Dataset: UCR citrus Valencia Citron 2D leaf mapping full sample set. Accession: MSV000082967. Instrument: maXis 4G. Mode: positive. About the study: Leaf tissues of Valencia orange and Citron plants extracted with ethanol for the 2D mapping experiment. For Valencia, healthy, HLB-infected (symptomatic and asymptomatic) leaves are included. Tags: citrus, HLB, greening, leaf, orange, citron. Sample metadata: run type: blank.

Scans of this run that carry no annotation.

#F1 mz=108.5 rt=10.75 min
98.5:100 87.0:40 97.5:27 96.0:27 86.0:12 95.0:6 106.5:6 98.0:6 98.9:4 108.5:4 99.5:3 78.0:2

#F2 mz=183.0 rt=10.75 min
160.0:100 142.0:49 159.0:18 178.0:15 159.9:13 114.0:9 143.0:9 162.0:9 90.9:9 126.0:8 97.0:8 118.9:8 159.9:7 113.0:6 133.0:6 106.9:6 130.9:6 141.9:5 142.9:5 98.9:5 180.0:5 183.1:5

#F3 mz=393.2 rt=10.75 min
347.2:100 327.2:63 329.2:62 365.2:36 370.2:32 348.2:30 177.0:16 309.1:14 308.1:14 352.2:13 189.9:13 330.2:12 333.2:12 223.9:11 350.8:11 388.2:11 366.2:11 167.0:11 355.2:10 239.2:10 285.1:10 294.1:10

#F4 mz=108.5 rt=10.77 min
98.5:100 97.5:26 87.0:21 96.0:16 98.0:7 86.5:3 95.5:3 86.0:3 78.0:2 99.0:2 98.6:2 90.9:2

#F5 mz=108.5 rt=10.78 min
98.5:100 87.0:42 96.0:30 97.5:25 78.0:15 98.0:13 98.9:12 80.9:6 89.5:5 86.0:3 95.0:3 99.0:3 86.5:3 106.0:2

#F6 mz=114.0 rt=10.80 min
114.0:100 102.5:78 103.5:44 91.0:39 100.0:16 90.9:13 109.0:7 100.9:7 110.5:7 104.0:7 103.0:5 82.0:4 101.5:4 93.5:4 104.5:3 106.1:3 99.1:3 90.0:3 111.5:2 92.0:2 89.9:2 101.0:2

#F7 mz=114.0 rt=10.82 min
114.0:100 102.5:72 90.9:38 103.5:36 91.0:23 92.0:14 103.0:12 109.0:9 101.5:8 101.0:7 100.0:5 102.0:5 83.1:4 90.5:4 100.9:3 114.0:3 92.0:3 81.5:3 90.9:3 93.5:3 99.9:3 111.5:3

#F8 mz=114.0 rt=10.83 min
114.0:100 102.5:98 90.9:29 91.0:25 103.5:13 100.0:8 103.0:6 104.0:6 108.0:5 102.0:5 100.9:4 114.0:4 93.5:4 110.5:4 109.0:4 98.5:3 92.5:3 109.9:3 109.0:3 91.5:2 92.0:2 101.5:2

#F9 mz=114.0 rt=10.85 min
102.5:100 114.0:81 91.0:47 103.5:37 90.9:34 109.0:15 110.5:10 100.9:8 103.0:8 100.0:8 82.0:7 92.0:7 93.5:6 104.0:6 90.0:5 110.5:5 101.5:4 83.0:4 99.5:4 109.0:3 111.5:3 110.7:3

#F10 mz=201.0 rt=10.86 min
178.0:100 160.0:56 201.0:52 196.0:27 116.0:24 159.9:23 177.9:17 179.0:17 179.0:16 197.0:15 125.0:14 159.0:12 177.0:12 168.0:10 107.0:10 166.0:8 169.9:8 115.0:8 195.0:8 164.5:7 108.0:7 132.0:7

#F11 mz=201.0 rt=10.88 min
178.0:100 160.0:34 177.9:28 132.0:22 159.0:17 179.0:17 132.9:15 148.0:15 177.0:14 124.0:11 147.0:11 154.9:10 156.0:10 75.0:9 157.0:9 177.0:9 179.9:9 201.0:9 143.0:9 151.0:9 86.1:8 113.0:8

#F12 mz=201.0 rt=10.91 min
178.0:100 160.0:30 116.0:23 178.0:18 201.0:17 159.9:15 151.0:13 179.0:11 160.9:10 118.9:10 168.0:9 134.0:9 159.0:8 196.0:8 177.0:8 178.9:8 197.0:8 150.0:7 117.0:6 122.1:6 142.0:6 161.0:6

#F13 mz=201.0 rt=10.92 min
178.0:100 196.0:31 116.0:25 160.0:22 134.0:21 178.0:17 121.0:17 150.0:15 132.0:15 131.0:14 179.0:13 180.0:11 159.0:10 173.1:10 177.9:10 179.0:10 102.9:9 130.0:8 130.9:8 195.0:8 197.0:8 151.0:7

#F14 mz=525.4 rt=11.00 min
525.4:100 507.4:50 508.4:23 509.4:10 171.0:8 439.3:5 253.1:5 137.0:4 510.4:4 443.9:4 422.9:4 282.1:3 187.0:3 446.3:3 522.6:3 451.1:3 481.3:3 266.1:3 223.1:3 303.9:3 365.8:3 486.0:3

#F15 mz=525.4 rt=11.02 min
525.4:100 507.4:66 508.4:25 509.4:15 510.4:8 271.1:7 439.3:6 255.1:6 510.4:5 506.4:4 256.1:4 323.2:4 511.4:4 225.1:4 507.3:4 186.0:4 381.3:4 171.1:3 172.0:3 197.1:3 522.6:3 194.9:3

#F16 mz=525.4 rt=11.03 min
525.4:100 507.4:78 508.4:21 509.4:17 439.3:13 272.1:9 441.3:9 187.0:8 239.1:7 525.5:6 271.1:5 499.2:4 510.4:4 483.0:4 510.7:4 335.5:4 439.4:4 489.2:3 501.1:3 512.2:3 174.0:3 347.2:3

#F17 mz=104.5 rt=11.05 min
104.5:100 102.0:44 92.0:32 92.5:30 102.5:28 93.0:21

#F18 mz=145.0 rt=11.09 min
122.0:100 145.0:59 132.0:14 124.0:7

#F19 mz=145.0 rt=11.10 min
122.0:100 145.0:52 132.0:15 124.0:7

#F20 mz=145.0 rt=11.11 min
122.0:100 145.0:68 132.0:15 124.0:5 123.0:2

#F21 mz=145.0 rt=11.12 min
122.0:100 145.0:68 132.0:15 124.0:6

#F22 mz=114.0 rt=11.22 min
102.5:100 103.5:55 114.0:49 91.0:45 101.5:20 90.9:20 100.0:14 100.5:13 92.0:12 103.0:8 111.5:7 114.0:7 101.0:6 93.0:5 110.5:4 114.1:3 91.5:3 100.0:3 102.9:3 105.0:3 108.0:3 100.9:2

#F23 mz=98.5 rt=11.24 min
98.5:100 87.0:56 96.0:25 78.0:16 87.1:8 86.5:7 77.0:6 95.0:6 87.5:4 98.7:4 96.7:3

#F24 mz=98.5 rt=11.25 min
98.5:100 96.0:25 80.9:21 87.0:16 86.5:15 98.5:11 97.0:10 87.5:10 98.7:8

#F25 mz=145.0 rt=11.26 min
122.0:100 145.0:50 132.0:16 124.0:7

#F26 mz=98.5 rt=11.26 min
98.5:100 87.0:59 96.0:18 88.0:12 78.0:8 87.5:7 96.5:6 95.5:6 97.0:6 89.9:5

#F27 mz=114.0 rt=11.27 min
103.5:100 102.5:95 114.0:60 90.9:41 100.0:28 103.0:20 92.0:19 91.5:16 101.0:13 90.5:12 114.1:12 90.9:11 94.5:11 109.0:11 91.0:10 111.5:10 82.0:10 83.1:9 102.0:8 109.9:8 83.1:5 104.0:5

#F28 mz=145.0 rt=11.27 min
122.0:100 145.0:53 132.0:14 124.0:8

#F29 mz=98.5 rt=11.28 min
98.5:100 87.0:59 96.0:57 95.5:14 87.5:9 88.0:9 90.9:8 86.5:7 90.8:7 89.5:5

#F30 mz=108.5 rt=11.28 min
98.5:100 87.0:27 78.0:19 99.0:19 98.0:19 80.9:16 97.5:13 96.0:10 105.0:8 81.1:7 95.0:5 108.6:5 100.0:5 90.9:5 86.0:4

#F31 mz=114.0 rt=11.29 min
102.5:100 114.0:34 100.0:32 103.5:29 91.0:18 91.5:13 90.9:8 101.2:7 101.1:6 82.0:5 93.5:5 111.5:5 101.5:5 102.0:4 111.0:4 100.5:4 100.9:4 99.0:3 114.0:3 101.0:3 114.1:3 96.9:2

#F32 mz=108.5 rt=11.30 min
98.5:100 98.0:31 96.0:25 97.5:18 86.5:12 87.0:12 98.9:10 95.5:10 80.9:9 96.5:5 96.0:5 99.5:4 104.0:4 86.0:4 97.1:3 95.6:3 98.0:3

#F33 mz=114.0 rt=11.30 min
102.5:100 114.0:90 91.0:68 103.5:49 103.0:20 104.0:15 93.5:13 92.0:12 92.5:11 101.0:10 111.0:9 100.0:9 109.0:7 100.9:6 90.9:5 92.0:5

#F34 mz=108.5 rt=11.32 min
98.5:100 97.5:33 87.0:27 98.0:24 99.0:16 80.9:12 86.5:12 86.0:10 95.0:10 96.0:9 95.5:8 99.9:4 108.9:4

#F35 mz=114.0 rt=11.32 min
102.5:100 114.0:59 91.0:40 103.5:29 92.0:27 90.9:14 91.5:13 100.0:12 83.1:10 103.0:9 101.5:8 104.0:7 110.5:6 109.0:6 92.5:5 92.4:5 93.0:5 101.0:5 82.9:4 100.9:3

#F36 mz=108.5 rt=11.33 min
98.5:100 87.0:34 98.0:34 98.9:27 97.5:26 96.0:25 80.9:24 86.5:17 106.5:14 95.5:12 86.0:11 104.5:8 99.0:8 95.0:8 90.1:8 90.9:7 98.5:6 105.0:5 88.5:5 98.7:3 89.9:3

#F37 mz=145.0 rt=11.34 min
122.0:100 145.0:48 132.0:14 124.0:7

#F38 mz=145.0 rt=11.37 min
122.0:100 145.0:53 132.0:14 124.0:7

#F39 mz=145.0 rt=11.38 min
122.0:100 145.0:60 132.0:13 124.0:7 123.0:2

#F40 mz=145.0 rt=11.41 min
122.0:100 145.0:47 132.0:13 124.0:7

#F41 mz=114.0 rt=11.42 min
102.5:100 103.5:54 114.0:34 92.0:19 91.0:18 90.9:12 100.0:12 111.5:11 108.0:9 94.5:7 110.5:7 114.0:7 93.5:6 101.5:5 103.0:5 91.5:4 108.0:4

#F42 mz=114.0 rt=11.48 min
102.5:100 114.0:31 103.5:28 111.5:12 103.0:12 91.0:9 92.0:8 99.0:6 109.0:4 110.0:4 90.0:4 107.9:4 104.0:4 100.0:3 90.9:3

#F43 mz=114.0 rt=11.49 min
102.5:100 91.0:49 103.5:44 114.0:23 111.5:14 104.0:12 110.5:11 103.0:8 90.9:7 114.0:7 83.5:7 101.5:6 101.6:6 114.1:6 92.1:6 82.0:5 100.0:5 94.5:5 99.1:5 90.0:5 91.9:4 92.0:4

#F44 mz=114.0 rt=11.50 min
102.5:100 103.5:51 91.0:32 100.0:14 110.5:14 114.0:12 103.0:11 92.0:10 110.0:8 101.0:7 99.5:7 101.5:6 104.5:6 108.5:6 82.0:6 104.0:5 84.1:5 114.1:5 111.5:5 90.9:4 104.8:4 94.0:3

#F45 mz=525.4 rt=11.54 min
525.4:100 507.4:51 508.4:27 271.1:9 509.4:9 511.4:9 202.0:7 272.1:6 507.8:5 273.0:5 336.6:5 204.9:5 230.0:4 425.3:4 507.5:4 137.0:4 363.7:4 439.3:4 121.0:4 506.4:4 135.1:4 149.1:4

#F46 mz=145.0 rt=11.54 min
122.0:100 145.0:54 132.0:15 124.0:7 123.0:2

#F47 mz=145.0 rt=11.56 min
122.0:100 145.0:49 132.0:13 124.0:7

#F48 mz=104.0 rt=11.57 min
92.5:100 101.0:96 93.0:75

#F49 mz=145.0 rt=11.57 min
122.0:100 145.0:51 132.0:15 124.0:7

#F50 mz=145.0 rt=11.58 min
122.0:100 145.0:55 132.0:14 124.0:7

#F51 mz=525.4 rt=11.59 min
525.4:100 507.4:56 509.4:18 508.4:16 175.0:8 187.0:7 522.5:7 133.1:7 525.3:7 439.3:6 166.0:6 442.3:6 511.4:5 309.3:5 200.0:5 217.1:5 282.1:4 295.1:4 297.2:4 419.3:4 506.2:4 225.1:4

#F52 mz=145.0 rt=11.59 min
122.0:100 145.0:55 132.0:16 124.0:7

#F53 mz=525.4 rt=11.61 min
525.4:100 507.4:48 508.4:35 509.4:18 271.1:16 169.0:8 511.4:8 525.4:8 440.3:7 171.0:7 441.3:6 510.4:6 83.1:6 439.3:6 367.2:5 212.1:5 289.9:5 344.9:5 423.3:5 525.3:5 171.0:5 173.0:5

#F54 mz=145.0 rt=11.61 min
122.0:100 145.0:51 132.0:14 124.0:7

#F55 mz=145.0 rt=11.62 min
122.0:100 145.0:51 132.0:15 124.0:8

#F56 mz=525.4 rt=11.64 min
525.4:100 507.4:46 508.4:24 509.4:14 509.4:11 441.3:9 173.0:7 271.1:7 439.3:6 399.8:6 170.0:6 217.0:5 211.1:5 353.2:5 112.1:5 235.1:5 341.9:5 137.0:4 166.9:4 347.1:4 511.4:4 275.1:4

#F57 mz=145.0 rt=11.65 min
122.0:100 145.0:59 132.0:15 124.0:7

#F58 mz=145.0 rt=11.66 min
122.0:100 145.0:41 132.0:16 124.0:6

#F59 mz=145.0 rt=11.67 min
122.0:100 145.0:55 132.0:15 124.0:7

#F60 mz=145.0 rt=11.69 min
122.0:100 145.0:52 132.0:15 124.0:7
